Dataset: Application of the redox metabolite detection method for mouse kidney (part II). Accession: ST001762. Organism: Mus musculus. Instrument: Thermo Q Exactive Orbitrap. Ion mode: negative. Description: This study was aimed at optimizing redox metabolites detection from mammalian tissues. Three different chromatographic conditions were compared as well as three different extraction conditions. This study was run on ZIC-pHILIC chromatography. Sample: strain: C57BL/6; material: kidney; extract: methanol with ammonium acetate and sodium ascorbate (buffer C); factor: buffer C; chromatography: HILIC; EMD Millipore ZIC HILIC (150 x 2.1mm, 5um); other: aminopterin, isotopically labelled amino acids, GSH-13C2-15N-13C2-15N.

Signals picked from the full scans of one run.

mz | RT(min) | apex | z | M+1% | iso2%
339.057 | 8.84 | 1.0e6 | - | - | -
294.029 | 8.86 | 6.6e6 | 1 | 13 | 5
119.035 | 8.86 | 1.7e6 | - | - | -
192.023 | 8.86 | 1.1e6 | - | - | -
130.062 | 8.89 | 3.6e6 | - | - | -
143.108 | 8.89 | 1.0e6 | - | - | -
387.165 | 8.93 | 3.2e6 | - | - | -
78.959 | 8.93 | 1.0e6 | - | - | -
152.996 | 8.93 | 7.6e5 | - | - | -
428.110 | 8.96 | 4.4e6 | 1 | 19 | 13
470.061 | 8.96 | 3.9e6 | - | - | -
382.551 | 8.96 | 2.2e6 | - | - | -
175.012 | 8.96 | 1.7e6 | - | - | -
228.081 | 8.96 | 1.5e6 | - | - | -
242.080 | 8.96 | 1.4e6 | 1 | 15 | -
130.051 | 8.96 | 1.2e6 | - | - | -
245.114 | 8.96 | 9.1e5 | - | - | -
766.113 | 8.96 | 8.2e5 | - | - | -
318.096 | 8.98 | 1.0e8 | 1 | 10 | 2
171.007 | 8.98 | 7.0e7 | 1 | 3 | -
432.128 | 8.98 | 4.0e7 | 1 | 15 | 4
256.096 | 8.98 | 1.6e7 | 1 | 7 | -
197.022 | 8.98 | 1.2e7 | 1 | 5 | -
125.018 | 8.98 | 2.9e6 | - | - | -
226.049 | 8.98 | 2.2e6 | - | - | -
254.698 | 8.98 | 1.7e6 | 3 | 28 | -
241.072 | 8.98 | 1.1e6 | - | - | -
125.001 | 8.98 | 8.1e5 | - | - | -
513.198 | 8.98 | 7.9e5 | - | - | -
175.016 | 9.01 | 8.8e6 | - | - | -
88.040 | 9.01 | 6.6e6 | - | - | -
175.052 | 9.01 | 1.3e6 | - | - | -
608.160 | 9.03 | 5.3e6 | 1 | 25 | -
603.159 | 9.03 | 2.7e6 | 1 | 28 | 13
865.269 | 9.03 | 1.6e6 | - | - | -
689.235 | 9.03 | 1.2e6 | - | - | -
181.027 | 9.03 | 8.5e5 | - | - | -
404.114 | 9.03 | 7.6e5 | - | - | -
557.144 | 9.05 | 6.6e6 | - | - | -
381.111 | 9.05 | 1.7e7 | 1 | 11 | 4
71.014 | 9.05 | 2.2e6 | - | - | -
178.032 | 9.05 | 2.1e6 | - | - | -
175.012 | 9.05 | 1.9e6 | - | - | -
134.047 | 9.05 | 1.1e6 | - | - | -
353.096 | 9.05 | 9.7e5 | - | - | -
814.249 | 9.05 | 8.4e5 | - | - | -
346.056 | 9.07 | 7.6e7 | - | - | -
175.033 | 9.08 | 9.7e6 | - | - | -
175.014 | 9.08 | 3.6e6 | - | - | -
113.024 | 9.08 | 2.1e6 | - | - | -
211.001 | 9.08 | 9.0e5 | - | - | -
351.057 | 9.10 | 6.5e7 | 1 | 13 | 3
522.088 | 9.10 | 1.9e7 | 1 | 18 | 4
347.060 | 9.10 | 8.3e6 | 1 | 16 | -
558.147 | 9.10 | 1.4e6 | - | - | -
127.004 | 9.10 | 1.4e6 | - | - | -
124.012 | 9.10 | 1.4e6 | - | - | -
779.196 | 9.10 | 1.1e6 | - | - | -
506.125 | 9.10 | 1.0e6 | 1 | 9 | -
693.123 | 9.10 | 7.8e5 | 1 | 63 | -
175.025 | 9.13 | 1.6e9 | 1 | 7 | 1
115.004 | 9.13 | 2.4e7 | 1 | 5 | -
471.071 | 9.13 | 1.2e7 | 1 | 18 | 4
174.017 | 9.13 | 9.6e6 | - | - | -
301.043 | 9.13 | 6.1e6 | 1 | 20 | 1
87.009 | 9.13 | 4.4e6 | - | - | -
350.049 | 9.13 | 1.0e6 | - | - | -
86.001 | 9.13 | 7.6e5 | - | - | -
358.047 | 9.15 | 3.5e6 | - | - | -
374.042 | 9.15 | 8.5e5 | - | - | -
124.007 | 9.18 | 2.0e8 | 1 | 2 | 4
300.040 | 9.18 | 6.7e7 | - | - | -
249.022 | 9.18 | 1.1e7 | - | - | -
175.019 | 9.18 | 7.0e6 | - | - | -
175.010 | 9.18 | 1.7e6 | - | - | -
499.052 | 9.18 | 1.4e6 | - | - | -
175.050 | 9.18 | 1.2e6 | - | - | -
157.124 | 9.18 | 9.6e5 | - | - | -
125.005 | 9.18 | 7.8e5 | - | - | -
359.043 | 9.20 | 1.1e7 | 1 | 16 | 3
302.035 | 9.20 | 2.9e6 | - | - | -
79.957 | 9.20 | 1.0e6 | - | - | -
112.988 | 9.20 | 9.6e5 | - | - | -
125.007 | 9.22 | 1.5e6 | - | - | -
111.009 | 9.22 | 1.2e6 | - | - | -
251.018 | 9.22 | 9.8e5 | - | - | -
175.001 | 9.22 | 7.8e5 | - | - | -
322.022 | 9.24 | 1.8e6 | 1 | 8 | 1
373.039 | 9.24 | 1.6e6 | - | - | -
271.004 | 9.24 | 1.5e6 | 1 | 3 | 2
838.140 | 9.25 | 3.2e6 | 1 | 32 | -
787.121 | 9.25 | 2.9e6 | - | - | -
197.007 | 9.25 | 1.0e6 | - | - | -
126.012 | 9.27 | 1.2e6 | - | - | -
124.012 | 9.27 | 1.1e6 | - | - | -
145.062 | 9.30 | 2.2e7 | 1 | 6 | -
127.051 | 9.30 | 1.2e6 | - | - | -
788.124 | 9.30 | 8.5e5 | - | - | -
662.104 | 9.32 | 1.8e7 | 1 | 25 | 6
540.054 | 9.32 | 7.5e6 | 1 | 22 | 6
385.063 | 9.32 | 2.9e6 | 1 | 15 | -
367.052 | 9.34 | 1.5e7 | 1 | 13 | 3
432.128 | 9.34 | 2.4e6 | - | - | -
557.144 | 9.34 | 1.0e6 | - | - | -
375.038 | 9.34 | 8.8e5 | - | - | -
94.981 | 9.35 | 7.3e6 | - | - | -
249.055 | 9.35 | 1.8e6 | 1 | 8 | -
335.065 | 9.35 | 1.1e6 | - | - | -
371.084 | 9.35 | 8.0e5 | - | - | -
129.019 | 9.37 | 6.0e6 | - | - | -
91.022 | 9.37 | 8.1e5 | - | - | -
131.046 | 9.39 | 1.6e6 | - | - | -
195.051 | 9.42 | 4.2e6 | 1 | 6 | -
251.052 | 9.42 | 1.3e6 | 1 | 9 | -
87.009 | 9.47 | 1.2e6 | - | - | -
431.092 | 9.49 | 1.2e6 | 1 | 12 | 8
324.094 | 9.49 | 1.1e6 | 1 | 14 | -
306.077 | 9.54 | 3.4e7 | 1 | 10 | 1
152.535 | 9.54 | 1.8e6 | - | - | -
110.985 | 9.54 | 1.6e6 | - | - | -
328.059 | 9.54 | 8.9e5 | 1 | 14 | 6
74.025 | 9.57 | 1.7e6 | - | - | -
145.014 | 9.59 | 1.7e6 | - | - | -
351.050 | 9.59 | 1.6e6 | - | - | -
308.072 | 9.59 | 1.5e6 | - | - | -
78.959 | 9.62 | 9.9e5 | - | - | -
129.019 | 9.64 | 5.5e6 | - | - | -
321.131 | 9.64 | 9.6e5 | - | - | -
174.041 | 9.66 | 5.9e6 | 1 | 8 | -
168.028 | 9.66 | 2.4e6 | 1 | 6 | -
173.009 | 9.66 | 1.6e6 | - | - | -
87.009 | 9.66 | 1.4e6 | - | - | -
390.081 | 9.66 | 8.3e5 | - | - | -
146.046 | 9.69 | 1.8e8 | 1 | 6 | 1
128.035 | 9.69 | 1.2e7 | 1 | 5 | -
369.044 | 9.69 | 6.6e6 | 1 | 12 | 7
102.056 | 9.69 | 5.4e6 | 1 | 6 | -
426.065 | 9.69 | 1.8e6 | 1 | 18 | 8
315.081 | 9.69 | 1.8e6 | - | - | -
135.030 | 9.69 | 1.5e6 | - | - | -
216.052 | 9.69 | 1.1e6 | - | - | -
104.035 | 9.69 | 1.0e6 | - | - | -
383.084 | 9.69 | 9.3e5 | 1 | 13 | 1
147.043 | 9.69 | 7.7e5 | - | - | -
74.025 | 9.71 | 3.4e6 | - | - | -
307.115 | 9.74 | 1.7e6 | - | - | -
320.063 | 9.74 | 8.2e5 | - | - | -
429.105 | 9.76 | 1.5e6 | 1 | 11 | 4
214.049 | 9.76 | 5.9e7 | 1 | 5 | -
75.009 | 9.76 | 1.2e6 | - | - | -
397.115 | 9.83 | 1.1e6 | - | - | -
558.066 | 9.84 | 5.0e6 | 1 | 19 | -
132.030 | 9.86 | 4.9e7 | 1 | 5 | 1
96.970 | 9.86 | 6.6e6 | - | - | -
182.059 | 9.86 | 6.1e6 | 1 | 5 | -
87.009 | 9.86 | 2.5e6 | - | - | -
78.959 | 9.86 | 1.4e6 | - | - | -
154.012 | 9.86 | 8.1e5 | - | - | -
122.985 | 9.86 | 8.1e5 | - | - | -
244.059 | 9.88 | 1.0e7 | 1 | 7 | 2
386.063 | 9.88 | 1.3e6 | 1 | 9 | 8
304.044 | 9.89 | 1.6e6 | 1 | 7 | 4
134.047 | 9.89 | 8.4e5 | - | - | -
354.073 | 9.91 | 8.6e5 | 1 | 8 | -
87.009 | 9.93 | 3.1e6 | - | - | -
99.009 | 9.93 | 1.3e6 | - | - | -
171.007 | 9.96 | 4.6e7 | 1 | 3 | -
343.021 | 9.98 | 3.3e6 | 1 | 9 | 4
363.034 | 9.98 | 9.7e6 | 1 | 10 | 3
229.012 | 9.98 | 4.6e6 | 1 | 6 | 1
381.045 | 9.98 | 3.5e6 | 1 | 10 | -
391.033 | 9.98 | 2.3e6 | 1 | 13 | -
270.932 | 9.98 | 9.2e5 | - | - | -
426.023 | 10.02 | 8.4e6 | 1 | 12 | -
116.929 | 10.02 | 9.8e5 | - | - | -
117.019 | 10.06 | 3.5e7 | 1 | 5 | 1
99.009 | 10.06 | 2.2e6 | 1 | 4 | -
164.057 | 10.06 | 1.4e6 | - | - | -
273.038 | 10.07 | 1.6e6 | 1 | 9 | -
147.030 | 10.09 | 3.3e7 | 1 | 6 | 1
298.070 | 10.09 | 3.5e6 | 1 | 8 | -
409.044 | 10.09 | 3.3e6 | - | - | -
73.030 | 10.09 | 1.4e6 | 1 | 4 | -
427.054 | 10.09 | 1.4e6 | - | - | -
408.047 | 10.09 | 8.3e5 | - | - | -
323.029 | 10.11 | 5.9e6 | 1 | 11 | -
606.075 | 10.15 | 8.4e6 | 1 | 19 | 5
274.105 | 10.15 | 3.0e6 | 1 | 12 | -
302.534 | 10.15 | 2.9e6 | - | - | -
313.045 | 10.15 | 2.0e6 | 1 | 9 | 3
191.020 | 10.16 | 3.9e7 | 1 | 7 | 1
129.019 | 10.16 | 2.1e7 | 1 | 6 | 1
209.030 | 10.16 | 8.0e6 | 1 | 7 | 2
383.047 | 10.16 | 6.4e6 | 1 | 13 | -
401.058 | 10.16 | 6.3e6 | 1 | 13 | 3
487.100 | 10.16 | 3.8e6 | 1 | 18 | 3
296.038 | 10.16 | 3.5e6 | 1 | 7 | 9
111.009 | 10.16 | 2.9e6 | - | - | -
419.069 | 10.16 | 2.4e6 | 1 | 17 | 5
165.041 | 10.16 | 2.2e6 | 1 | 6 | -
